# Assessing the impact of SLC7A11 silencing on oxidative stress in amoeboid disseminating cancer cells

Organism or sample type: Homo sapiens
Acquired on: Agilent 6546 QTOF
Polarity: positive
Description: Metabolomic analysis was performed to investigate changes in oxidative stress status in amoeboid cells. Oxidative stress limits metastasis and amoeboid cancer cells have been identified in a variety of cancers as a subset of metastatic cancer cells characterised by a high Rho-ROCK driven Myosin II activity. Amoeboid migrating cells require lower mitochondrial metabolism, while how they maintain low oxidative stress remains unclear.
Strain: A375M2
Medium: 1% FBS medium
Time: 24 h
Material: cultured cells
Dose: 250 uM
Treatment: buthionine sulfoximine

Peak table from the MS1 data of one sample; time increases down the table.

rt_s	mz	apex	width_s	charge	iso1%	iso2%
523	193.138	6.5e3	10	-	-	-
523	728.082	6.1e3	11	-	-	-
523	848.936	5.6e3	6	3	88	-
523	728.227	5.6e3	6	-	-	-
524	705.938	3.4e4	6	1	13	-
524	295.127	2.8e4	5	-	-	-
524	823.926	2.8e4	7	-	-	-
524	988.308	2.7e4	5	-	-	-
524	987.905	1.9e4	6	1	34	-
524	988.509	1.6e4	5	-	-	-
524	823.257	1.6e4	6	1	72	-
524	705.795	1.3e4	5	1	47	-
524	706.654	1.3e4	6	-	-	-
524	617.947	1.2e4	5	-	-	-
524	202.106	1.2e4	14	-	-	-
524	299.060	1.1e4	25	-	-	-
524	152.070	9.9e3	5	-	-	-
524	992.695	7.9e3	5	-	-	-
524	346.221	7.6e3	7	-	-	-
524	849.260	7.2e3	9	-	-	-
524	1023.501	7.1e3	7	-	-	-
524	1023.296	7.1e3	7	-	-	-
524	618.198	7.0e3	7	-	-	-
524	490.987	6.9e3	17	-	-	-
524	848.760	6.8e3	8	3	156	-
524	727.940	6.8e3	11	-	-	-
524	830.079	6.1e3	7	-	-	-
524	829.922	6.0e3	5	-	-	-
524	1023.699	5.5e3	6	-	-	-
525	823.425	3.3e4	6	3	133	-
525	706.367	3.2e4	6	-	-	-
525	988.108	2.0e4	6	-	-	-
525	706.511	1.7e4	6	-	-	-
525	231.119	1.3e4	7	-	-	-
525	618.073	1.1e4	6	-	-	-
525	504.346	1.1e4	11	2	65	-
525	293.190	1.0e4	5	-	-	-
525	988.710	9.8e3	6	-	-	-
525	852.918	9.7e3	6	3	84	-
525	617.823	7.8e3	7	2	108	-
